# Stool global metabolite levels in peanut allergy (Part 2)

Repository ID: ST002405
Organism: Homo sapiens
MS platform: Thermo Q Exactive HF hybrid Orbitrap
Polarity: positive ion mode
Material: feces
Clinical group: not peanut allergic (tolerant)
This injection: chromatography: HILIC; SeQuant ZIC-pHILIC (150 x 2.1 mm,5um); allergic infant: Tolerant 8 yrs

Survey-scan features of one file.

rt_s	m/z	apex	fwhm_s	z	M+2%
442	248.148	1.5e5	14	-	-
443	259.130	4.2e5	23	1	-
443	196.098	3.9e5	15	-	-
443	129.055	3.6e5	23	-	-
443	188.128	2.9e5	24	-	-
443	246.144	2.7e5	39	-	-
443	238.154	2.6e5	26	-	-
443	139.098	2.4e5	15	-	-
443	170.081	2.3e5	31	-	-
443	159.009	2.1e5	15	-	-
443	136.998	1.9e5	12	-	-
443	257.148	1.9e5	21	-	-
443	459.210	1.8e5	26	-	-
443	305.170	1.6e5	13	-	-
443	126.055	1.6e5	17	-	-
445	148.097	8.2e5	15	-	-
445	241.129	8.1e5	22	-	-
445	239.113	7.8e5	16	2	-
445	241.127	6.8e5	27	-	-
445	259.128	5.9e5	24	1	-
445	298.133	5.5e5	11	-	-
445	173.129	4.2e5	5	-	-
445	162.059	4.2e5	9	-	-
445	263.112	3.5e5	40	-	-
445	282.118	3.4e5	20	-	-
445	194.081	3.0e5	20	-	-
445	258.154	3.0e5	15	-	-
445	266.122	2.3e5	26	-	-
445	155.071	1.7e5	11	-	-
445	294.135	1.7e5	9	-	-
445	215.140	1.7e5	8	-	-
445	236.060	1.5e5	11	-	-
447	248.114	5.7e5	17	1	-
447	298.130	5.5e5	11	-	-
447	189.087	2.5e5	15	-	-
447	309.179	2.1e5	19	-	-
447	213.099	1.9e5	12	-	-
447	312.109	1.9e5	17	-	-
447	305.172	1.5e5	11	-	-
448	239.114	5.8e5	6	2	-
448	248.112	4.8e5	19	1	-
448	134.060	2.4e5	17	-	-
448	172.097	2.4e5	8	-	-
448	244.130	2.1e5	11	-	-
448	137.056	2.0e5	6	-	-
448	187.080	1.9e5	11	-	-
448	376.231	1.6e5	18	-	-
450	372.221	6.4e5	26	-	-
450	162.059	5.3e5	9	-	-
450	259.200	2.5e5	21	-	-
450	194.082	2.5e5	5	-	-
450	156.077	2.4e5	16	-	-
450	269.123	2.0e5	11	-	-
450	203.103	1.9e5	16	-	-
450	309.182	1.8e5	15	-	-
450	266.125	1.7e5	20	-	-
450	96.045	1.4e5	11	-	-
450	307.185	1.3e5	13	-	-
451	232.119	5.5e5	18	-	-
451	171.113	3.7e5	9	-	-
451	217.096	3.6e5	16	-	-
451	258.156	2.7e5	6	-	-
451	73.029	2.0e5	28	-	-
451	213.088	2.0e5	13	-	-
451	275.159	1.4e5	14	-	-
453	131.770	3.7e5	20	-	-
453	132.436	3.5e5	18	-	-
453	203.092	3.2e5	18	-	-
453	244.128	2.0e5	24	-	-
453	97.029	1.8e5	17	-	-
453	337.198	1.7e5	13	-	-
454	132.158	5.6e5	6	-	-
454	591.304	5.3e5	18	1	-
454	132.048	5.2e5	15	-	-
454	260.148	4.4e5	21	-	-
454	132.084	3.7e5	10	-	-
454	199.090	3.4e5	15	-	-
454	185.082	3.2e5	13	-	-
454	696.333	3.1e5	8	-	-
454	337.195	2.4e5	9	-	-
454	263.196	2.0e5	13	-	-
456	358.196	4.3e5	16	-	-
456	131.743	4.2e5	18	-	-
456	132.073	4.2e5	16	-	-
456	260.150	4.2e5	15	-	-
456	277.110	3.7e5	18	-	-
456	358.199	3.4e5	13	-	-
456	133.133	3.0e5	15	-	-
456	810.399	2.8e5	13	1	-
456	225.123	2.5e5	8	-	-
456	259.203	2.3e5	18	-	-
456	75.032	2.2e5	10	-	-
456	378.247	2.2e5	13	-	-
456	132.142	2.1e5	12	-	-
456	132.161	1.9e5	26	-	-
456	229.117	1.8e5	10	-	-
456	322.176	1.7e5	13	-	-
456	391.246	1.6e5	12	-	-
458	291.193	7.7e5	27	1	-
458	100.076	6.5e5	24	-	-
458	372.225	5.3e5	19	-	-
458	275.195	5.2e5	21	1	-
458	230.115	5.2e5	17	-	-
458	217.098	4.0e5	23	-	-
458	159.077	3.7e5	8	-	-
458	245.114	3.1e5	25	-	-
458	371.213	2.9e5	20	-	-
458	141.074	2.7e5	17	-	-
458	134.103	1.8e5	15	-	-
458	121.784	1.3e5	17	-	-
459	132.047	6.6e5	15	-	-
459	111.045	5.8e5	14	-	-
459	169.098	5.5e5	13	1	-
459	215.103	3.5e5	26	-	-
459	132.123	3.1e5	13	-	-
459	132.043	2.4e5	21	-	-
459	609.210	2.4e5	10	-	-
459	606.295	2.3e5	13	-	-
459	131.629	1.9e5	20	-	-
461	132.118	7.9e5	12	-	-
461	138.055	6.4e5	20	-	-
461	131.742	6.3e5	18	-	-
461	132.157	5.9e5	30	-	-
461	144.066	4.4e5	12	-	-
461	261.146	3.4e5	21	-	-
461	378.251	1.9e5	10	-	-
463	100.076	5.9e5	15	-	-
463	238.130	4.1e5	15	-	-
463	220.117	3.2e5	27	-	-
463	261.182	3.0e5	18	-	-
463	199.083	2.5e5	7	-	-
463	165.076	2.4e5	17	-	-
463	352.196	2.4e5	16	-	-
463	272.114	2.1e5	18	-	-
463	609.216	2.1e5	10	-	-
463	278.178	2.0e5	13	-	-
463	696.324	1.7e5	10	-	-
464	162.113	7.9e5	15	-	-
464	275.198	5.4e5	18	-	-
464	335.146	4.7e5	21	-	-
464	215.104	4.6e5	11	-	-
464	261.143	3.6e5	20	-	-
464	294.153	2.7e5	16	-	-
464	231.097	2.5e5	20	-	-
464	120.081	2.2e5	11	-	-
464	261.180	2.1e5	26	-	-
464	342.212	2.0e5	9	-	-
464	379.294	2.0e5	19	-	-
464	178.107	2.0e5	13	-	-
464	245.149	1.9e5	21	-	-
464	437.205	1.6e5	9	-	-
464	232.128	1.6e5	16	-	-
464	192.123	1.6e5	10	-	-
466	81.034	5.8e5	17	-	-
466	114.092	4.5e5	21	-	-
466	152.129	4.1e5	24	-	-
466	335.143	3.0e5	24	-	-
466	238.127	2.7e5	17	-	-
466	84.045	2.4e5	10	-	-
466	152.057	2.2e5	13	-	-
466	274.175	1.9e5	11	-	-
466	190.049	1.8e5	11	-	-
466	267.134	1.8e5	17	-	-
466	234.098	1.4e5	5	-	-
466	188.128	1.4e5	15	-	-
466	132.134	1.4e5	16	-	-
468	142.063	5.6e5	13	-	-
468	308.135	4.7e5	18	-	-
468	220.119	4.2e5	23	-	-
468	95.061	3.7e5	11	-	-
468	187.058	3.5e5	11	-	-
468	230.043	3.3e5	9	-	-
468	175.087	3.3e5	5	-	-
468	164.057	3.2e5	17	-	-
468	260.112	3.2e5	8	-	-
468	217.068	3.2e5	9	-	-
468	287.125	2.9e5	27	-	-
468	174.113	2.9e5	15	-	-
468	245.112	2.8e5	15	-	-
468	83.050	2.7e5	15	-	-
468	171.077	2.6e5	13	-	-
468	250.129	2.6e5	22	-	-
468	81.045	2.6e5	11	-	-
468	182.102	2.5e5	13	-	-
468	228.050	2.3e5	17	-	-
468	244.117	2.3e5	20	-	-
468	258.156	2.3e5	10	-	-
468	186.113	2.2e5	15	-	-
468	211.118	2.1e5	11	-	-
468	232.130	1.9e5	9	-	-
468	290.123	1.9e5	8	-	-
468	233.100	1.7e5	8	-	-
468	283.130	1.7e5	11	-	-
468	142.086	1.6e5	8	-	-
468	219.134	1.6e5	15	-	-
468	359.144	1.6e5	7	-	-
468	317.171	1.5e5	8	-	-
468	101.060	1.5e5	5	-	-
468	202.118	1.5e5	8	-	-
468	142.050	1.4e5	8	-	-
468	229.119	1.4e5	17	-	-
469	212.112	7.7e5	17	-	-
469	188.092	6.6e5	10	-	-
469	299.122	5.9e5	18	-	-
469	144.066	4.8e5	25	-	-
469	230.042	3.5e5	11	-	-
469	171.113	3.4e5	15	-	-
469	272.112	2.7e5	25	-	-
469	267.096	2.6e5	13	-	-
469	479.185	2.5e5	14	1	-
469	130.059	2.4e5	17	-	-
469	199.083	2.3e5	6	-	-
469	348.176	2.2e5	6	-	-
469	479.190	2.2e5	11	1	-
469	86.061	1.8e5	11	-	-
469	309.165	1.6e5	13	-	-
469	81.046	1.5e5	12	-	-
469	188.129	1.5e5	4	-	-
469	260.160	1.4e5	13	-	-
469	204.033	1.4e5	6	-	-
469	214.091	1.3e5	27	-	-
471	169.098	6.2e5	21	-	-
471	299.125	5.3e5	19	-	-
471	308.132	4.5e5	24	-	-
471	130.113	4.1e5	17	-	-
471	209.063	3.8e5	22	-	-
471	140.035	3.6e5	10	-	-
471	171.113	3.6e5	66	-	-
471	168.066	2.5e5	9	-	-
471	287.122	2.5e5	14	-	-
471	164.092	2.4e5	21	-	-
471	255.135	2.0e5	15	-	-
471	186.112	2.0e5	14	-	-
471	254.103	1.7e5	15	-	-
471	117.055	1.4e5	9	-	-
471	289.138	1.4e5	31	-	-
471	329.147	1.4e5	9	-	-
473	259.175	6.7e5	26	-	-
473	137.046	4.7e5	10	-	-
473	204.088	4.4e5	19	-	-
473	196.096	4.1e5	9	-	-
473	217.118	4.1e5	22	-	-
473	217.069	3.4e5	10	-	-
473	218.103	2.5e5	17	-	-
473	340.157	2.4e5	12	-	-
473	149.092	2.0e5	12	-	-
473	379.296	1.8e5	14	-	-
473	239.102	1.7e5	16	-	-
474	259.178	6.6e5	24	-	-
474	191.103	6.5e5	13	-	-
474	204.086	4.8e5	14	-	-
474	141.036	4.0e5	7	-	-
474	174.077	3.2e5	14	-	-
474	158.081	3.2e5	17	-	-
474	178.108	3.0e5	14	-	-
474	116.071	2.6e5	10	-	-
474	208.119	2.6e5	19	-	-
474	254.101	2.1e5	13	-	-
474	244.119	1.8e5	19	-	-
474	645.257	1.6e5	10	-	-
474	375.176	1.5e5	16	-	-
474	289.119	1.4e5	12	-	-
475	182.093	6.0e5	14	-	-
475	233.151	4.2e5	15	-	-
475	203.103	2.3e5	9	-	-
475	335.180	2.2e5	9	-	-
475	358.221	2.0e5	15	-	-
475	82.066	1.8e5	6	-	-
475	211.107	1.6e5	15	-	-
475	209.118	1.6e5	10	-	-
475	214.107	1.6e5	20	-	-
475	322.199	1.5e5	10	-	-
477	326.182	7.8e5	25	-	-
477	189.087	7.8e5	17	-	-
477	196.097	5.0e5	19	-	-
477	227.129	5.0e5	17	-	-
477	233.149	4.2e5	14	-	-
477	324.113	3.7e5	18	-	-
477	163.061	2.1e5	10	-	-
477	222.149	1.6e5	16	-	-
477	242.113	1.6e5	7	-	-
477	212.038	1.4e5	6	-	-
477	77.939	1.4e5	32	-	-
477	172.061	1.3e5	8	-	-
478	92.111	6.8e5	20	-	-
478	326.179	6.0e5	30	-	-
478	438.182	5.0e5	14	1	-
478	138.116	3.2e5	34	-	-
478	244.155	2.7e5	10	-	-
478	290.170	2.6e5	10	-	-
478	320.181	2.5e5	8	-	-
478	208.117	2.2e5	20	-	-
478	194.102	1.9e5	10	-	-
478	228.051	1.8e5	11	-	-
478	247.129	1.8e5	30	-	-
478	131.629	1.7e5	8	-	-
478	752.357	1.7e5	11	-	-
478	426.199	1.6e5	11	-	-
480	154.050	8.1e5	14	-	-
480	131.742	8.0e5	18	-	-
480	569.278	6.4e5	12	1	-
480	132.158	6.3e5	11	-	-
480	324.109	5.5e5	19	-	-
480	438.177	4.8e5	15	1	-
480	190.108	3.9e5	21	-	-
480	194.103	3.0e5	8	-	-
480	290.172	2.8e5	10	-	-
480	322.196	2.7e5	17	-	-
480	107.877	2.1e5	10	-	-
480	460.159	2.1e5	10	-	-
480	253.131	1.9e5	17	-	-
481	161.092	8.1e5	4	-	-
481	72.082	7.6e5	7	-	-
481	569.273	6.6e5	14	1	-
481	227.127	4.9e5	17	-	-
481	200.093	4.7e5	19	-	-
481	198.076	4.7e5	10	-	-
481	257.112	3.6e5	11	-	-
481	130.114	3.6e5	12	-	-
481	209.128	2.5e5	15	-	-
481	320.183	2.4e5	5	-	-
481	87.094	2.3e5	13	-	-
481	209.129	2.3e5	12	-	-
481	397.195	2.2e5	5	1	-
482	167.057	8.2e5	14	-	-
482	196.098	4.9e5	8	-	-
482	133.133	4.2e5	13	-	-
482	263.196	2.7e5	15	-	-
482	244.153	2.6e5	23	-	-
482	263.198	2.5e5	9	-	-
482	129.055	2.3e5	8	-	-
482	418.217	2.1e5	8	-	-
482	295.139	2.1e5	10	-	-
483	178.108	2.7e5	4	-	-
483	422.274	2.6e5	10	-	-
485	266.101	3.6e5	16	-	-
485	132.079	3.4e5	11	-	-
485	200.091	2.8e5	37	-	-
485	271.128	2.1e5	7	-	-
486	231.169	7.3e5	27	-	-
486	175.087	5.4e5	21	-	-
486	132.118	5.3e5	11	-	-
486	132.120	4.9e5	20	-	-
486	134.035	3.9e5	6	-	-
486	132.128	3.5e5	10	-	-
486	306.164	3.0e5	14	-	-
486	208.065	2.0e5	9	-	-
486	314.125	1.8e5	10	-	-
486	362.217	1.7e5	8	-	-
488	274.147	5.9e5	20	-	-
488	257.114	3.9e5	20	-	-
488	363.211	3.5e5	15	-	-
488	118.040	3.4e5	6	-	-
488	266.104	2.8e5	15	-	-
489	117.782	5.1e5	20	-	-
489	118.392	4.3e5	14	-	-
489	306.167	3.5e5	10	-	-
489	149.623	3.2e5	18	-	-
489	354.284	1.4e5	22	-	-
491	314.122	4.8e5	19	-	-
491	118.133	4.4e5	14	-	-
491	260.113	2.6e5	8	-	-
491	118.066	2.5e5	8	-	-
491	183.074	2.5e5	14	-	-
491	150.125	2.3e5	11	-	-
492	119.084	8.2e5	12	-	-
492	274.149	4.6e5	13	-	-
492	144.066	4.5e5	22	-	-
492	162.096	4.5e5	16	-	-
492	183.085	4.0e5	11	-	-
492	174.113	3.2e5	21	-	-
492	117.783	3.2e5	14	-	-
492	118.392	3.1e5	19	-	-
492	292.185	3.0e5	12	-	-
492	250.130	2.6e5	36	-	-
492	88.061	2.6e5	13	-	-
492	218.113	2.5e5	16	-	-
492	229.120	2.4e5	16	-	-
492	118.369	2.4e5	8	-	-
492	107.875	2.3e5	8	-	-
492	150.463	1.9e5	10	-	-
492	138.662	1.7e5	11	-	-
492	288.107	1.7e5	21	-	-
494	148.043	8.4e5	8	-	-
494	168.066	6.4e5	8	-	-
494	138.049	4.6e5	7	-	-
494	292.188	3.3e5	9	-	-
494	149.992	3.1e5	18	-	-
494	189.124	3.1e5	11	-	-
494	310.141	2.9e5	10	1	-
494	155.069	2.5e5	12	-	-
494	117.806	2.4e5	8	-	-
494	70.066	2.3e5	18	-	-
494	201.087	2.3e5	23	-	-
494	324.121	2.2e5	7	-	-
494	205.044	2.2e5	13	-	-
494	421.131	2.1e5	16	-	-
494	291.155	2.1e5	8	-	-
494	269.112	2.1e5	16	-	-
494	235.165	2.0e5	13	-	-
